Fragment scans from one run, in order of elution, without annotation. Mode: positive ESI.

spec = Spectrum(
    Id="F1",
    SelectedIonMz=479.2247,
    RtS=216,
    x=[117.090,159.107,166.062,219.134,237.089,238.017,259.105,263.166,269.157,300.834,307.159,311.240,322.143,367.181,367.678,372.200,375.676,384.419,395.280,411.203,431.207,437.221,459.311,476.220,476.269,477.245,477.288,479.224],
    I=[9,8,8,12,8,7,11,8,8,13,8,10,12,9,9,7,9,7,10,10,7,9,14,13,17,38,78,100]
)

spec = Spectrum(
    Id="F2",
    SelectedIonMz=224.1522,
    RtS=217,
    x=[99.040,112.027,121.015,131.001,131.071,133.004,137.100,140.068,148.008,149.014,149.082,159.081,162.063,168.091,169.088,175.898,180.984,190.998,198.135,203.118,206.998,207.029,212.120,224.153],
    I=[4,12,3,4,4,3,4,12,5,7,15,4,4,29,4,4,4,5,3,3,3,8,4,100]
)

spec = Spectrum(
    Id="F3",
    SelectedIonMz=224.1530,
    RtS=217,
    x=[105.025,109.063,112.025,122.990,123.115,130.993,131.011,131.073,139.039,149.008,149.078,158.083,159.071,159.941,160.958,168.089,169.089,180.103,187.093,192.092,193.050,193.099,202.106,204.783,205.111,207.033,211.061,224.153],
    I=[4,4,6,4,5,7,6,6,5,9,13,5,4,4,4,49,10,4,10,5,7,7,4,4,7,18,4,100]
)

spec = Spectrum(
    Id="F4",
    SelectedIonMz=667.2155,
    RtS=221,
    x=[183.137,220.106,227.130,229.134,242.095,257.140,275.126,317.189,321.273,333.134,335.184,337.103,338.106,344.300,351.215,353.099,353.246,354.102,355.106,381.083,409.241,491.255,622.019,648.381,651.320,665.302,665.345,665.380],
    I=[3,2,3,3,3,3,3,3,3,2,6,57,16,2,6,100,3,28,6,4,2,3,2,2,2,4,7,7]
)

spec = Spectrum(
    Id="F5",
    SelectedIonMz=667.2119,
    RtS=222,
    x=[139.110,185.109,201.159,207.108,213.052,229.126,229.154,240.238,321.208,325.165,331.127,335.175,337.105,338.106,339.111,353.101,354.101,355.243,365.220,388.062,427.243,429.121,446.107,480.155,663.368,664.367,665.372,665.424],
    I=[4,4,4,5,4,4,4,4,4,4,4,4,60,8,4,100,34,5,4,4,6,4,4,5,6,4,11,9]
)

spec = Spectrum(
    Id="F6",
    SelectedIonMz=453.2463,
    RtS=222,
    x=[81.026,83.046,100.043,105.030,109.100,139.114,151.109,153.086,156.013,187.133,247.152,249.143,274.169,278.122,286.934,287.194,295.183,305.088,309.113,368.160,369.685,369.923,373.054,374.037,436.275,451.260,451.307,453.245],
    I=[6,6,6,12,6,7,7,6,6,6,7,7,6,7,6,6,6,7,6,8,6,9,7,6,6,49,7,100]
)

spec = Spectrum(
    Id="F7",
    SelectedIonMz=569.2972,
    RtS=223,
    x=[145.091,165.088,183.095,237.160,257.115,285.138,291.195,293.130,309.172,327.180,332.263,333.215,365.134,365.177,367.181,367.226,368.125,409.211,476.140,533.350,535.337,547.531,551.349,552.315,566.302,566.379,567.314,569.289],
    I=[7,8,8,6,8,6,6,6,6,6,6,6,7,6,6,7,6,11,6,6,12,6,6,8,6,32,23,100]
)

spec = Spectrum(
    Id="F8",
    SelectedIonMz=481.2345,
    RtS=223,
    x=[123.078,156.111,161.094,163.113,169.152,173.076,195.051,201.169,209.078,228.104,231.156,236.095,265.102,267.127,281.156,323.170,340.132,348.191,359.163,373.185,407.208,412.301,431.280,433.269,465.278,469.767,479.298,481.240],
    I=[10,10,8,8,9,8,8,10,8,10,9,13,12,9,12,12,10,10,11,8,9,16,9,9,9,10,16,100]
)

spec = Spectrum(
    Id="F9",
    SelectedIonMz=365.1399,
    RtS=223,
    x=[114.134,123.036,125.092,138.078,154.041,160.074,175.109,195.096,198.132,207.099,221.116,223.057,224.796,249.112,251.036,289.173,307.143,320.109,322.198,341.078,347.180,349.220,350.286,353.073,363.179,363.211,363.308,365.136],
    I=[2,2,2,1,2,3,1,2,2,2,2,2,2,3,1,2,3,2,2,2,2,2,2,2,6,9,2,100]
)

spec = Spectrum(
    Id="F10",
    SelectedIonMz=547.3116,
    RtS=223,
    x=[149.056,171.101,213.110,227.126,233.082,245.139,247.138,261.103,265.142,335.179,337.105,338.106,341.199,343.221,355.206,359.208,369.223,373.214,374.232,382.719,387.240,415.237,511.295,515.295,529.315,530.301,545.283,545.345],
    I=[13,12,18,21,14,20,12,15,13,21,100,27,15,11,19,19,19,19,16,13,30,23,23,14,61,16,18,33]
)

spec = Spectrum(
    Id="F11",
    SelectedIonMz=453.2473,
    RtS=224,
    x=[109.103,151.110,162.064,163.111,181.119,193.079,209.113,227.129,245.119,250.152,283.970,313.126,335.152,347.212,351.229,354.069,373.131,373.654,409.056,417.218,418.255,426.055,433.266,435.261,450.252,451.234,451.266,453.246],
    I=[5,4,7,4,4,5,6,14,5,4,5,4,5,5,5,4,4,6,4,6,4,4,5,4,6,19,30,100]
)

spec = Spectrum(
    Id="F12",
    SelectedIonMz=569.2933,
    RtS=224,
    x=[143.107,151.074,151.111,189.110,198.085,215.143,241.076,247.206,249.040,252.133,255.158,261.119,264.128,315.658,328.655,337.103,351.696,354.100,413.315,428.262,469.215,475.084,508.325,522.219,566.306,566.379,567.317,569.294],
    I=[11,10,8,8,7,7,7,8,8,7,7,7,9,7,7,18,7,8,7,7,7,7,10,7,8,27,46,100]
)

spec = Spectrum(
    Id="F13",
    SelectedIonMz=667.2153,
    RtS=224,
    x=[125.060,191.113,245.132,261.208,314.212,335.185,335.214,337.108,337.203,337.230,338.102,339.117,339.195,353.101,353.199,354.101,385.167,435.207,451.229,471.189,609.253,610.261,629.318,649.285,664.328,664.400,665.338,665.430],
    I=[8,6,9,5,6,6,15,71,14,8,34,8,9,100,8,22,7,5,7,10,20,7,6,7,5,11,10,17]
)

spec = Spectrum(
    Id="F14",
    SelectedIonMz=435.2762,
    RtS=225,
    x=[109.063,125.094,151.110,208.095,218.050,219.177,239.157,242.979,245.136,309.150,319.187,321.177,323.129,345.121,351.174,355.145,395.103,399.158,403.258,415.263,417.256,417.287,419.245,424.039,432.268,433.218,433.257,435.272],
    I=[2,4,2,2,3,2,2,2,2,2,3,2,2,2,2,2,2,3,3,2,4,2,2,2,3,12,24,100]
)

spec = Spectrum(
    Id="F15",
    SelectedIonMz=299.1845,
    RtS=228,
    x=[100.081,121.108,125.091,135.113,137.129,139.098,149.054,155.101,165.090,165.128,183.099,229.022,233.188,240.234,249.110,249.148,254.054,258.951,261.224,263.117,263.234,279.237,280.241,281.154,282.084,297.169,297.242,299.184],
    I=[2,3,2,4,3,2,2,2,2,2,4,2,3,11,2,2,3,4,5,2,3,4,3,2,2,4,2,100]
)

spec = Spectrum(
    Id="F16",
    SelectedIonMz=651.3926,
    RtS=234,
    x=[141.088,193.086,209.117,233.124,265.899,287.166,325.158,335.194,335.219,336.195,337.105,338.110,338.155,339.107,365.145,377.708,393.213,397.243,398.263,400.216,452.145,457.225,479.263,581.334,631.438,649.338,649.411,651.393],
    I=[1,1,1,1,1,1,1,1,4,1,63,18,2,2,2,1,1,1,1,1,1,1,1,1,1,2,3,100]
)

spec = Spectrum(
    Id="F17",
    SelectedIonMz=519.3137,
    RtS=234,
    x=[97.097,125.094,145.098,183.098,191.108,209.171,211.162,261.110,291.153,317.164,329.245,332.149,333.207,337.103,373.195,377.196,403.212,466.019,485.012,489.136,500.325,501.187,508.376,516.304,517.194,517.278,517.381,519.315],
    I=[2,1,2,1,2,2,2,3,1,1,2,2,2,2,2,2,3,2,2,2,2,2,2,3,2,15,5,100]
)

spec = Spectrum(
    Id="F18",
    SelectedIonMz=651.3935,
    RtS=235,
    x=[105.066,151.075,171.145,233.169,290.149,320.138,335.218,336.240,337.104,338.108,339.210,343.153,351.196,365.136,366.141,381.222,463.277,475.673,517.319,607.303,613.297,614.292,648.345,648.396,648.430,649.376,649.453,651.392],
    I=[1,1,2,1,1,1,3,1,92,21,1,1,2,4,1,2,1,1,1,1,1,1,2,3,2,8,2,100]
)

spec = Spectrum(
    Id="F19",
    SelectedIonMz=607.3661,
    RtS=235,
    x=[99.076,149.093,211.130,235.084,236.148,262.104,291.157,297.110,307.165,328.055,337.107,338.109,365.126,365.235,394.263,427.100,484.327,491.305,576.250,589.354,591.362,596.326,604.309,604.350,605.284,605.340,605.410,607.367],
    I=[3,2,3,2,3,2,2,3,2,2,7,2,3,4,2,2,2,2,2,2,2,3,2,3,3,7,3,100]
)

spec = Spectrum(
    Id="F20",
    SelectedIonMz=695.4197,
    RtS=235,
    x=[89.057,121.078,179.102,185.114,195.137,205.106,241.128,245.074,265.138,265.257,279.149,337.102,346.152,353.197,365.199,379.219,380.201,381.113,393.132,406.197,605.203,635.277,655.291,692.364,692.398,693.350,693.393,695.417],
    I=[3,3,2,2,2,2,2,3,2,2,2,9,3,2,5,4,3,2,2,2,2,3,2,3,3,5,6,100]
)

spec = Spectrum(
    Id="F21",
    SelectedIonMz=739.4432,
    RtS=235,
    x=[123.083,193.088,197.052,233.072,305.179,313.202,321.240,353.224,367.213,413.214,423.210,423.242,424.247,428.122,465.199,550.247,564.820,592.262,644.005,674.790,719.404,723.311,736.312,736.362,736.422,736.461,737.375,739.446],
    I=[4,4,4,4,4,4,4,4,4,4,4,4,4,4,5,4,4,4,4,4,4,4,4,5,7,5,10,100]
)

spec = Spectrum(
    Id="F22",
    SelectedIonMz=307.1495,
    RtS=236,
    x=[95.084,97.061,125.094,137.110,139.104,143.101,155.080,171.101,174.031,179.103,189.114,209.043,219.078,229.016,230.123,231.096,235.079,243.066,256.068,263.081,264.078,276.136,281.098,285.099,290.172,295.071,298.146,307.153],
    I=[24,17,31,25,26,25,24,16,23,19,42,17,18,17,29,18,26,18,17,83,20,19,26,31,17,17,21,100]
)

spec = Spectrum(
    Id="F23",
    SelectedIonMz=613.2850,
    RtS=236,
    x=[161.064,179.069,195.110,227.133,245.071,294.236,295.127,301.091,302.108,303.085,304.095,337.119,359.234,365.134,373.207,395.180,403.291,423.213,425.175,441.143,453.182,454.186,455.663,537.273,600.359,610.321,610.362,611.340],
    I=[11,12,11,13,14,12,18,13,14,16,11,18,16,15,12,13,17,21,36,12,18,16,12,15,12,11,11,100]
)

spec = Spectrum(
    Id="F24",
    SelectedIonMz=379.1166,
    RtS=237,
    x=[125.093,135.105,147.077,199.049,203.146,205.080,207.140,211.120,219.037,231.056,232.997,233.152,236.149,270.192,281.159,285.073,297.106,308.196,314.081,341.097,343.216,348.196,361.168,362.200,366.713,377.194,377.240,379.117],
    I=[7,5,6,7,7,7,5,6,7,9,6,6,6,5,6,6,5,8,5,6,8,7,12,7,5,13,9,100]
)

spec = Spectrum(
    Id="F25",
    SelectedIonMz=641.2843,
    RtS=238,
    x=[119.085,127.069,133.047,166.120,209.119,227.125,287.057,301.095,321.170,325.200,327.173,336.102,337.104,373.264,397.156,415.166,446.206,453.121,453.179,454.195,469.230,470.142,471.190,629.494,638.314,639.255,639.335,641.287],
    I=[2,2,2,2,4,5,2,2,2,2,2,2,3,2,2,2,2,4,17,2,3,2,7,2,3,2,14,100]
)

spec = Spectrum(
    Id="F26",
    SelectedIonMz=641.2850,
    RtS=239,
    x=[213.123,227.057,227.125,245.065,283.093,301.097,323.681,337.106,365.194,385.275,397.733,411.201,415.189,435.146,453.178,454.179,454.222,469.246,471.180,472.188,623.353,634.834,638.321,638.402,639.288,639.338,639.423,641.286],
    I=[5,5,22,4,6,6,4,5,5,5,5,5,6,4,20,10,6,5,15,4,8,6,10,6,9,14,6,100]
)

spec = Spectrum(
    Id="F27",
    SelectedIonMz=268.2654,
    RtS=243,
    x=[81.061,97.061,97.102,99.076,109.097,125.051,125.070,125.087,149.132,163.107,171.113,173.134,179.138,191.141,205.157,207.133,208.090,209.165,210.852,217.074,223.062,225.150,234.121,245.091,249.146,268.263],
    I=[1,1,1,2,3,1,2,2,2,2,1,1,1,2,3,1,2,1,1,1,1,1,2,1,2,100]
)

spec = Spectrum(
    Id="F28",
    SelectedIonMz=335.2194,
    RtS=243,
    x=[149.058,149.092,150.066,169.093,197.010,215.122,216.122,218.133,224.025,224.117,261.147,262.186,263.080,270.036,273.171,275.211,290.149,295.154,299.184,301.137,301.173,305.019,310.031,317.215,319.249,333.171,333.202,335.222],
    I=[3,4,3,3,2,5,3,3,2,2,3,2,3,3,2,3,3,2,3,2,3,3,3,3,2,7,4,100]
)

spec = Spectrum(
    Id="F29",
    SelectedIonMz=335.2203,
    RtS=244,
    x=[111.079,125.086,136.122,150.060,179.002,179.101,205.117,207.100,209.120,215.125,216.131,223.062,223.105,226.130,229.141,234.876,243.085,247.204,249.056,249.132,277.191,290.185,301.215,317.129,317.176,319.109,333.211,335.222],
    I=[5,5,5,5,8,5,6,5,5,91,16,6,8,6,6,7,7,5,5,8,5,5,5,5,6,5,12,100]
)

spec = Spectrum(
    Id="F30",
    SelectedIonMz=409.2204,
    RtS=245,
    x=[79.049,83.042,129.061,167.028,186.115,193.122,214.133,215.762,227.045,245.072,256.133,257.104,267.161,270.118,272.070,274.183,320.139,335.321,343.200,348.675,368.233,375.203,391.343,393.334,407.206,407.248,407.296,409.219],
    I=[7,6,6,7,9,10,6,6,7,8,7,6,6,8,6,6,7,8,9,8,7,6,6,7,16,23,9,100]
)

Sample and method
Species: Homo sapiens
Mass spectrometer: maXis
Run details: clinical group: healthy; material: skin
Dataset: DrugMetabolism
Accession: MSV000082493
